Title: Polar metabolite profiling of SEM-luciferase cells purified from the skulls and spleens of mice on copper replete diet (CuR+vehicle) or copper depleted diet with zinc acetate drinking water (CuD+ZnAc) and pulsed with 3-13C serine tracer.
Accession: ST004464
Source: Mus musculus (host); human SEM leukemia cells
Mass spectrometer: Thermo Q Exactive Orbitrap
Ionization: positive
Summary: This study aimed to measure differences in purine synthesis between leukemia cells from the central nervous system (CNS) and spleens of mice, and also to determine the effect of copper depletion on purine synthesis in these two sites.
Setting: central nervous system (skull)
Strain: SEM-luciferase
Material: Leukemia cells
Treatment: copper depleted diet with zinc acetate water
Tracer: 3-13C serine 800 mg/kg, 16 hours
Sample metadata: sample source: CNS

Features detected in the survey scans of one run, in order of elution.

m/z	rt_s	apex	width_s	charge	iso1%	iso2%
420.295	208	1.3e5	22	-	-	-
255.037	209	1.3e6	16	-	-	-
202.106	209	1.3e6	52	-	-	-
239.171	209	9.3e5	20	-	-	-
276.171	209	3.3e5	23	-	-	-
203.061	209	2.3e5	107	-	-	-
283.069	209	2.0e5	78	-	-	-
326.132	209	1.8e5	25	-	-	-
605.322	209	1.5e5	8	-	-	-
459.041	209	1.4e5	13	-	-	-
90.658	209	1.3e5	7	-	-	-
350.141	209	1.2e5	11	-	-	-
91.713	209	1.1e5	13	-	-	-
350.289	210	2.4e5	63	-	-	-
126.066	210	1.5e5	11	-	-	-
157.096	210	1.1e5	5	-	-	-
222.119	213	3.4e5	53	-	-	-
136.086	213	3.2e5	18	-	-	-
791.935	213	2.5e5	22	-	-	-
297.231	213	1.9e5	21	-	-	-
172.060	214	4.0e5	22	-	-	-
424.340	214	2.0e5	56	-	-	-
378.150	214	1.6e5	18	-	-	-
230.153	214	1.4e5	10	-	-	-
748.582	214	1.4e5	20	-	-	-
752.372	214	1.3e5	10	-	-	-
150.112	215	1.1e6	26	-	-	-
368.297	215	2.6e5	79	-	-	-
242.207	215	1.4e5	36	-	-	-
166.091	216	2.2e5	5	-	-	-
359.188	216	2.1e5	14	-	-	-
87.623	216	2.0e5	34	-	-	-
840.614	216	1.9e5	14	-	-	-
792.559	216	1.8e5	11	-	-	-
421.312	216	1.7e5	38	-	-	-
345.215	216	1.5e5	15	-	-	-
228.228	216	1.5e5	22	-	-	-
290.259	216	1.4e5	10	-	-	-
139.050	216	1.4e5	17	-	-	-
229.150	219	1.0e6	25	-	-	-
162.075	219	3.0e5	29	-	-	-
186.148	219	2.0e5	38	-	-	-
461.181	219	1.9e5	23	-	-	-
219.054	219	1.8e5	6	-	-	-
239.123	219	1.6e5	11	-	-	-
192.137	219	1.3e5	10	-	-	-
593.996	220	3.3e5	22	-	-	-
413.759	220	1.6e5	25	-	-	-
284.285	221	1.7e5	65	-	-	-
326.994	221	1.6e5	62	-	-	-
157.096	221	1.6e5	9	-	-	-
780.558	221	1.5e5	9	-	-	-
174.075	221	1.5e5	20	-	-	-
381.151	221	1.5e5	26	-	-	-
258.162	221	1.4e5	24	-	-	-
556.408	221	1.4e5	6	-	-	-
120.075	222	3.5e5	6	-	-	-
155.106	222	2.1e5	50	-	-	-
203.110	222	1.6e5	24	-	-	-
297.123	222	1.6e5	40	-	-	-
123.080	222	1.4e5	15	-	-	-
209.100	222	1.2e5	7	-	-	-
240.191	222	1.2e5	8	-	-	-
90.658	222	1.0e5	5	-	-	-
143.081	223	9.2e5	18	-	-	-
166.092	223	5.6e5	15	-	-	-
246.127	223	2.5e5	26	-	-	-
166.072	223	2.3e5	24	-	-	-
238.085	223	2.0e5	9	-	-	-
138.054	223	1.8e5	73	-	-	-
264.071	223	1.3e5	7	-	-	-
295.215	223	1.2e5	29	-	-	-
84.283	223	1.1e5	20	-	-	-
112.039	224	2.7e5	22	-	-	-
226.079	224	2.1e5	21	-	-	-
152.107	225	2.1e5	32	-	-	-
112.075	225	1.7e5	80	-	-	-
750.511	225	1.5e5	8	-	-	-
796.510	225	1.3e5	13	-	-	-
355.323	227	1.6e5	39	-	-	-
796.553	227	1.1e5	22	-	-	-
271.037	227	1.1e5	11	-	-	-
73.076	228	1.1e6	14	-	-	-
414.007	228	6.9e5	71	-	-	-
120.084	228	4.0e5	32	-	-	-
121.077	228	2.1e5	13	-	-	-
190.107	228	1.5e5	23	-	-	-
104.107	228	1.2e5	15	-	-	-
562.024	229	4.9e5	26	-	-	-
369.332	229	3.9e5	34	-	-	-
158.117	229	3.6e5	20	-	-	-
328.095	229	2.3e5	16	-	-	-
256.221	229	2.2e5	32	-	-	-
297.231	229	1.7e5	11	-	-	-
192.137	229	1.6e5	16	-	-	-
210.041	229	1.3e5	10	-	-	-
269.099	229	1.3e5	29	-	-	-
90.066	229	1.2e5	10	-	-	-
126.100	230	1.0e6	30	-	-	-
149.059	230	9.7e5	29	-	-	-
